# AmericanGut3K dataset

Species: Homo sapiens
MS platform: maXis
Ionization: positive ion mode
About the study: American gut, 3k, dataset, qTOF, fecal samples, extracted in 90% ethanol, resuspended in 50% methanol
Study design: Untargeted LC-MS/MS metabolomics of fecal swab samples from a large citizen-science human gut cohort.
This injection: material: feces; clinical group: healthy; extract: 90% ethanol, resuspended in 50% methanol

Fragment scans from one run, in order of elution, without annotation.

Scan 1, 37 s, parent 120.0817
120.0821 <1000>  103.0521 <183>  96.9958 <99>  78.9845 <90>  94.0748 <43>

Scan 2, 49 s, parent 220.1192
220.1166 <1000>  90.0565 <442>  202.1069 <392>  191.0879 <105>  198.9698 <105>  116.0163 <99>  184.1029 <93>  190.0425 <90>  107.0468 <87>  126.9706 <78>  84.0759 <76>  109.1004 <76>  204.0766 <76>  208.0252 <73>  152.9658 <70>  195.9440 <67>  204.9247 <67>  103.0801 <61>  132.1010 <55>

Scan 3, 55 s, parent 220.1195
220.1184 <1000>  184.0896 <145>  180.9812 <84>  205.1941 <79>  135.0397 <75>  148.0625 <73>  149.1319 <66>  103.0778 <59>  116.0378 <55>  90.0577 <48>  149.0129 <46>  142.0838 <42>

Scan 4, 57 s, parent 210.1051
163.0999 <1000>  103.0409 <378>  89.0620 <255>  195.1250 <190>  191.0911 <182>  133.0869 <137>  181.9298 <137>  103.0755 <134>  200.0334 <126>  87.0439 <109>  193.0833 <84>  186.9616 <76>  77.0588 <70>  119.0675 <67>  165.0966 <59>

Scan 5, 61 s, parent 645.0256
350.8909 <1000>  321.8773 <974>  488.5908 <872>  495.4163 <872>  628.2035 <846>  285.0448 <795>  419.2893 <795>  268.9246 <590>  298.9413 <590>  361.2341 <590>  322.7910 <538>  406.9377 <538>  214.1051 <513>  628.0415 <513>  480.1612 <462>  530.9379 <436>  250.9879 <410>  598.1771 <410>

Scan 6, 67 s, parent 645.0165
562.3972 <1000>  427.2910 <755>  485.9069 <604>  577.6833 <604>  591.3518 <604>  561.1547 <547>  452.9357 <453>  460.3237 <453>  483.7260 <434>  380.8745 <415>  551.4713 <377>  399.9022 <358>  290.8922 <340>  622.0165 <340>  399.8629 <321>  574.7176 <302>

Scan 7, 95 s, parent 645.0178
645.0186 <1000>  557.0421 <517>  360.9280 <438>  498.0902 <359>  588.5187 <326>  218.9974 <292>  529.2523 <292>  537.7803 <292>  642.9902 <292>  450.0041 <281>  253.0434 <258>  463.9818 <247>  471.2015 <236>  577.6312 <236>  150.0114 <225>  541.0177 <225>  473.9102 <202>  599.1656 <191>

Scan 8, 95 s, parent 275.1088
233.0711 <1000>  210.9498 <967>  113.9615 <871>  204.9612 <839>  118.0806 <807>  151.0818 <742>  192.9406 <742>  155.0674 <710>  251.9430 <710>  268.9611 <645>  259.1169 <613>

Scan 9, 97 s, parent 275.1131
275.1127 <1000>  231.0861 <112>  179.0703 <80>  206.8972 <73>  229.0488 <66>  237.9317 <66>  194.9569 <62>  259.1185 <60>  209.8819 <57>  212.0960 <53>  271.8867 <50>  228.9503 <48>  234.9420 <43>

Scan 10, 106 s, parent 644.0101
644.0089 <1000>  344.9262 <59>  578.1595 <54>  498.1522 <52>  550.5925 <50>  274.0863 <48>  564.8483 <47>  83.0241 <45>  390.9879 <45>  583.8093 <45>  313.9474 <41>  482.3658 <41>  346.9442 <39>  440.9807 <39>  559.7139 <38>  562.0113 <38>  317.1798 <36>  602.0251 <36>  547.6664 <34>  510.2509 <32>  406.9372 <31>  627.7144 <31>  641.8494 <29>

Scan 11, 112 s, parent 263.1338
261.1312 <1000>  263.1371 <339>

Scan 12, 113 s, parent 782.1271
144.0815 <1000>  161.1109 <994>  256.0696 <161>  145.0822 <151>  456.3219 <151>  580.8424 <132>  540.0128 <125>  622.0328 <118>  408.0338 <109>  699.9927 <109>  159.0968 <105>  407.1501 <102>  628.7449 <102>  265.9318 <92>  415.0389 <89>  526.4720 <79>  620.9883 <79>  658.4826 <79>  643.0938 <76>  685.8884 <76>  553.2775 <72>  677.0641 <72>  601.7402 <69>  705.8643 <69>  285.0029 <66>  533.8552 <66>  621.9986 <66>  640.3812 <66>  704.1155 <66>  566.0505 <62>  734.9254 <62>  648.7413 <59>  520.8162 <56>  724.3128 <56>  269.9366 <53>  644.0217 <53>

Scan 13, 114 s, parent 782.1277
144.0821 <1000>  161.1094 <942>  622.0266 <270>  162.1134 <159>  145.0823 <103>  260.8967 <68>  623.0283 <64>  663.4014 <63>  117.0735 <53>  502.8576 <50>  144.1178 <47>  329.9610 <43>  477.9835 <43>

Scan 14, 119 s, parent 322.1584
303.1403 <1000>  322.1552 <304>  144.0807 <234>  304.1434 <128>  305.1466 <128>  186.1202 <109>  275.1578 <106>  250.9394 <100>  259.8254 <100>  298.9493 <100>  304.1153 <82>  117.0161 <73>  276.1248 <73>  277.1024 <73>  133.9928 <67>  300.9921 <67>  244.0951 <64>  281.0451 <64>  253.1174 <58>  307.0955 <58>

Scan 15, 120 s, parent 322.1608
303.1432 <1000>  304.1462 <278>  144.0821 <259>  280.0685 <147>  243.0753 <120>  297.0756 <117>  188.0408 <101>  278.1037 <101>  139.0613 <98>  305.1440 <94>  130.0860 <90>  262.9285 <90>  255.9986 <86>  161.1044 <83>  310.9120 <83>  303.1003 <60>

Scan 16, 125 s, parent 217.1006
144.0822 <1000>  183.0117 <717>  185.0092 <467>  138.0079 <417>  154.9401 <283>  171.0491 <267>

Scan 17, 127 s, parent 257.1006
257.1013 <1000>  239.1474 <171>  232.9333 <145>  169.0850 <73>  198.1088 <69>  230.9860 <67>  176.9386 <60>  234.9163 <60>  215.0227 <58>  129.0707 <56>  226.0844 <54>  183.9123 <50>  250.9373 <50>  206.0450 <41>

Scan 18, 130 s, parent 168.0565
168.0573 <1000>  84.9607 <324>  148.0577 <192>  126.0442 <150>  139.1050 <76>  117.0358 <69>  155.0517 <60>  121.0822 <58>  113.0354 <56>  146.0450 <56>  135.0260 <55>  149.9690 <55>  149.0113 <51>  149.0532 <51>  138.9917 <48>  98.9542 <39>  102.9703 <37>  136.0101 <35>  91.0501 <28>

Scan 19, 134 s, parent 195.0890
195.0893 <1000>  138.0704 <225>  135.0390 <90>  193.0530 <82>  136.0483 <80>  176.9322 <80>  148.9637 <68>  170.9739 <61>  171.9586 <51>  190.9892 <48>

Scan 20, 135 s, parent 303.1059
303.1064 <1000>  285.1537 <256>  123.9457 <250>  284.1679 <237>  271.0971 <231>  224.9566 <218>  284.1911 <218>  241.1188 <212>  218.1107 <199>  131.9306 <192>  183.0132 <192>  235.0506 <192>  204.0234 <186>  282.0613 <186>  236.0177 <179>  298.0109 <179>  110.0570 <173>  135.0005 <173>  221.0178 <173>  215.0449 <167>  90.0560 <160>  98.9848 <160>  240.0451 <160>  257.1211 <160>  89.0611 <154>  240.1225 <154>  287.1583 <154>  172.1014 <147>  281.0352 <147>  286.1168 <147>  161.0671 <141>  193.0874 <141>  253.0644 <135>  176.0733 <128>  156.1082 <122>  283.1721 <122>

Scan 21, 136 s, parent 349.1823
349.1818 <1000>  347.1761 <138>  347.2114 <132>  195.0868 <114>  254.0707 <110>  154.0959 <104>  233.8931 <98>  135.1127 <92>  271.1657 <89>  195.0678 <80>  295.1536 <80>  199.1679 <71>  285.0722 <68>  264.1625 <52>  295.0253 <52>

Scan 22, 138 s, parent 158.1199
158.1189 <1000>  125.0036 <162>  106.9937 <101>  154.0240 <83>  97.0667 <72>  137.0089 <60>  97.9748 <42>  84.9611 <36>  152.9926 <32>  130.0047 <26>  115.9622 <23>  74.9316 <22>

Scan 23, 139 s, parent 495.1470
495.1536 <1000>  375.1955 <155>  165.0772 <101>  355.0134 <98>  376.1989 <94>  492.2151 <94>  351.2114 <87>  434.8686 <77>  474.0511 <77>  81.0395 <75>  372.0284 <73>  437.3392 <70>  309.1278 <63>  438.1250 <63>  319.1701 <61>  128.0602 <59>  399.1991 <59>  435.3900 <59>  87.0473 <56>  448.1792 <56>  156.0687 <52>  272.1822 <52>  304.9934 <52>  322.8936 <52>  274.9044 <49>  244.0741 <44>  328.1441 <44>  392.1845 <44>  493.2444 <42>  307.1323 <40>  493.1065 <40>

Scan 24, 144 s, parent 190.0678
190.0675 <1000>  139.0532 <669>  161.0663 <407>  148.0579 <271>  168.0540 <246>  146.0437 <161>  152.0638 <126>  185.9500 <126>  147.0415 <96>  155.0493 <96>  150.9910 <87>  126.0439 <74>  181.1091 <74>  145.0501 <71>  173.1555 <71>  131.9547 <68>  111.0073 <66>  121.9635 <60>  116.9689 <57>  163.0260 <55>

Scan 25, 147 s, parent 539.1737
539.1722 <1000>  153.0297 <145>  419.2309 <142>  131.0026 <132>  140.0651 <109>  237.0264 <109>  523.2411 <104>  439.2429 <97>  346.0090 <94>  536.3220 <92>  392.1458 <89>  420.2284 <89>  511.1584 <89>  536.2661 <89>  498.5039 <84>  231.2000 <81>  243.0145 <81>  461.3185 <81>  193.0321 <79>  470.6758 <79>  219.1319 <76>  507.4864 <76>  84.0427 <74>  160.1136 <74>  372.9979 <71>  424.9763 <71>  224.0807 <69>  483.1008 <69>  179.0671 <66>  294.9326 <66>  303.0170 <66>  450.9459 <66>  264.0101 <64>  330.9165 <64>  518.4349 <64>  307.1712 <61>

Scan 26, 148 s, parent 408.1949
408.1943 <1000>  231.0868 <74>  339.2246 <60>  156.0445 <55>  340.2191 <53>  265.0706 <48>  276.9245 <45>  232.0663 <43>  373.1365 <43>  92.0563 <40>  199.0771 <40>  406.1336 <39>  186.1441 <38>  143.0433 <36>  163.0981 <34>  225.0706 <34>  363.1685 <33>  365.1681 <33>  379.2692 <33>  385.9879 <33>  354.9893 <31>  234.1767 <30>  319.1331 <30>  385.9535 <30>  217.1054 <28>  299.0590 <28>  384.1766 <28>  221.0428 <27>  406.2109 <27>  230.8883 <24>

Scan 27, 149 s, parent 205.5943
183.0795 <1000>  161.0653 <565>  139.0531 <190>  189.0468 <156>  163.0284 <121>  148.0586 <100>  126.0439 <91>  145.0170 <75>  174.0729 <75>  181.0384 <72>  165.0212 <64>

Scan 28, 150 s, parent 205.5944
183.0798 <1000>  161.0668 <576>  163.0295 <393>  145.0198 <224>  139.0540 <195>  148.0586 <114>  100.9913 <87>  181.0409 <61>  119.0029 <58>  126.0435 <53>  182.0099 <52>  189.0429 <52>  189.9984 <50>  89.0624 <43>  156.0143 <42>

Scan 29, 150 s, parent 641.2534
371.2280 <1000>  372.2316 <178>  271.0333 <126>  89.0609 <121>  133.0868 <96>  177.1128 <91>  156.0130 <78>

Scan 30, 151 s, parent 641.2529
371.2278 <1000>  133.0876 <175>  372.2341 <158>  89.0610 <146>  271.0338 <97>  177.1127 <96>  283.1739 <71>  156.0116 <69>

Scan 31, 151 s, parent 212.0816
212.0823 <1000>  161.0629 <187>  183.0790 <175>  207.0540 <81>  126.0468 <67>  174.0760 <54>  84.9606 <42>  151.0311 <31>  146.0450 <30>  193.1399 <30>  177.0523 <29>  208.0551 <29>  145.0199 <27>  154.0840 <24>  181.0614 <23>  205.0159 <23>  148.0779 <21>  153.9821 <20>  190.0016 <18>  190.0709 <16>

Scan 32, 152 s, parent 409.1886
407.1897 <1000>  349.1833 <116>  409.1902 <77>

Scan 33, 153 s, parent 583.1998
583.2040 <1000>  133.0886 <153>  311.0914 <122>  311.0190 <89>  267.1959 <77>  415.7402 <74>  567.2909 <74>  435.2223 <72>  482.2830 <70>  483.2510 <70>  402.9899 <65>  482.5290 <62>  550.6725 <62>  581.1871 <62>  463.2560 <60>  498.7924 <60>  262.1134 <58>  512.3014 <58>  250.9921 <55>  390.1706 <55>  260.0244 <53>  412.8416 <53>  498.9881 <53>  511.0947 <53>  558.0192 <53>  581.2405 <53>  159.0769 <50>  353.0638 <50>  483.5547 <50>  549.1561 <50>  316.0800 <48>  335.3486 <48>  385.1303 <48>  177.1119 <46>  233.0250 <46>  267.1482 <46>

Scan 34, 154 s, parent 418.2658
103.0404 <1000>  399.1799 <500>  133.0885 <328>  416.2137 <230>  353.1803 <204>  191.0963 <198>  279.1403 <172>  208.1298 <170>  147.0656 <147>  304.0525 <118>  158.0262 <112>  325.9565 <112>  327.2000 <112>  89.0581 <101>  121.0905 <101>  323.1780 <101>  400.1877 <101>  409.3768 <98>  363.1635 <95>  177.0964 <92>  297.1574 <89>  379.3130 <89>  142.0312 <86>  235.1186 <86>  395.0665 <86>  149.0121 <80>  236.1549 <80>  253.0619 <80>  397.9977 <80>  214.9170 <75>  81.0711 <72>  163.0904 <72>  221.1413 <72>  342.9754 <72>  103.0772 <69>  145.1019 <69>

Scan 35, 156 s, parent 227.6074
205.0919 <1000>  207.0547 <599>  161.0667 <511>  183.0785 <429>  163.0292 <294>  189.0434 <269>  181.0400 <187>  139.0534 <127>  225.0656 <99>  206.0961 <82>  145.0181 <80>  100.9909 <56>  196.0920 <53>  89.0613 <48>  187.0276 <47>  126.0460 <47>  148.0565 <47>

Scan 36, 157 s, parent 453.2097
451.2167 <1000>  453.2123 <893>  393.2109 <63>

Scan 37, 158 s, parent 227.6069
205.0906 <1000>  207.0569 <521>  163.0291 <434>  161.0654 <370>  183.0789 <331>  139.0530 <276>  181.0387 <235>  189.0443 <178>  196.0850 <135>  225.0662 <104>  174.0718 <94>  145.0195 <83>  205.0425 <69>  152.0620 <67>  100.9943 <52>  184.0802 <51>  214.1363 <49>  205.0254 <42>  184.9698 <41>  160.0592 <40>

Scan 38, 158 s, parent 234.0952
234.0955 <1000>  161.0646 <190>  205.0962 <177>  174.0744 <139>  207.0538 <136>  212.0893 <135>  183.0807 <122>  148.0592 <120>  139.0517 <91>  147.0424 <71>  160.9917 <63>  135.9848 <62>  146.0451 <55>  88.0549 <51>  182.0824 <48>  162.9728 <47>  213.0679 <47>  175.0792 <45>  222.9619 <45>  91.0517 <44>  133.0344 <44>  152.9451 <44>  159.1569 <44>  168.0545 <44>  205.0443 <44>  177.0340 <41>  195.0541 <41>  203.0784 <41>  155.0436 <40>  111.0226 <38>  179.0255 <38>  198.9145 <38>  136.1144 <37>  163.0317 <34>  132.9630 <33>  142.9815 <33>

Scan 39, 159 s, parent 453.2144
451.2158 <1000>  393.2105 <116>  453.2172 <84>

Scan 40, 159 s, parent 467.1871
465.1968 <1000>  467.1870 <477>  145.0207 <65>  251.0845 <60>  407.1896 <55>  295.1110 <46>
